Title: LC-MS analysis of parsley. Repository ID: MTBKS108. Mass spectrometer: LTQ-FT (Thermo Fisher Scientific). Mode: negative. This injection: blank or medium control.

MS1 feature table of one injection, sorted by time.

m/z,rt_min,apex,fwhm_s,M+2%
581.564,24.83,9.8e2,18,-
480.426,24.83,8.4e2,31,-
649.982,24.92,9.1e2,28,-
526.187,25.00,1.2e3,10,-
480.436,25.00,9.0e2,34,-
526.199,25.13,1.3e3,24,-
581.589,25.13,1.2e3,10,-
613.898,25.13,9.4e2,51,-
1381.233,25.13,8.2e2,23,-
581.606,25.21,1.2e3,13,-
650.028,25.21,1.1e3,13,-
526.213,25.21,1.1e3,29,-
480.458,25.21,8.2e2,10,-
581.580,25.26,1.4e3,44,-
480.441,25.47,9.3e2,42,-
1381.231,25.47,8.2e2,11,-
526.204,25.52,1.1e3,23,-
581.565,25.57,1.3e3,19,-
649.982,25.57,1.3e3,24,-
613.874,25.57,9.5e2,26,-
736.644,25.57,8.9e2,29,-
581.613,25.61,9.1e2,27,-
581.581,25.78,1.3e3,19,-
526.194,25.78,1.3e3,11,-
613.889,25.78,9.7e2,18,-
690.623,25.78,8.1e2,14,-
581.594,25.87,1.4e3,19,-
480.450,25.87,9.1e2,19,-
690.639,25.87,8.7e2,46,-
650.016,25.92,1.3e3,13,-
613.906,25.92,1.0e3,21,-
736.681,25.92,9.4e2,49,-
581.600,25.96,1.4e3,22,-
581.570,26.09,1.3e3,20,-
526.189,26.09,9.9e2,11,-
613.878,26.09,9.1e2,14,-
526.182,26.13,1.2e3,19,-
736.651,26.13,8.4e2,14,-
613.901,26.29,9.9e2,27,-
581.609,26.37,1.2e3,32,-
526.213,26.46,1.2e3,22,-
613.911,26.46,8.2e2,20,-
581.600,26.50,1.4e3,50,-
650.030,26.50,1.2e3,24,-
190.928,26.50,1.1e3,9,-
480.456,26.50,9.0e2,15,-
581.615,26.61,1.2e3,19,-
650.039,26.61,1.2e3,19,-
526.221,26.61,1.1e3,19,-
613.905,26.85,8.5e2,28,-
581.584,26.90,1.4e3,23,-
650.004,26.90,1.2e3,31,-
480.439,26.90,9.5e2,10,-
613.894,26.90,9.2e2,31,-
736.666,26.90,8.6e2,25,-
1381.222,26.94,9.3e2,31,-
581.579,26.94,9.0e2,24,-
526.197,27.15,1.2e3,25,-
480.444,27.15,8.3e2,15,-
649.990,27.20,9.0e2,15,-
581.594,27.32,1.3e3,57,-
650.017,27.32,1.2e3,19,-
526.207,27.32,1.1e3,15,-
480.451,27.32,9.4e2,61,-
1381.246,27.32,8.7e2,25,-
736.691,27.32,8.5e2,30,-
650.042,27.40,1.2e3,25,-
526.226,27.40,1.2e3,23,-
526.213,27.44,1.0e3,17,-
480.465,27.48,8.4e2,25,-
581.624,27.57,8.1e2,15,-
526.232,27.57,8.0e2,18,-
581.607,27.61,1.2e3,33,-
526.219,27.61,1.2e3,13,-
650.031,27.61,1.2e3,15,-
613.918,27.61,9.4e2,33,-
480.459,27.61,9.0e2,30,-
1381.272,27.61,8.4e2,27,-
581.582,27.74,1.1e3,10,-
650.002,27.74,1.0e3,10,-
526.194,27.74,9.6e2,10,-
1381.208,27.74,8.5e2,12,-
736.666,27.74,8.1e2,13,-
480.432,27.79,9.0e2,15,-
613.881,27.79,8.2e2,13,-
581.563,27.83,9.6e2,11,-
526.178,27.83,9.1e2,11,-
581.598,27.96,1.2e3,15,-
526.209,27.96,1.1e3,10,-
480.451,27.96,9.0e2,16,-
650.018,28.00,1.2e3,16,-
736.684,28.00,9.2e2,18,-
1381.246,28.00,8.8e2,13,-
613.906,28.00,8.7e2,13,-
526.228,28.09,1.2e3,16,-
650.039,28.09,1.1e3,8,-
613.927,28.09,9.0e2,8,-
480.469,28.09,8.0e2,16,-
736.711,28.09,7.9e2,24,-
650.025,28.13,1.2e3,19,-
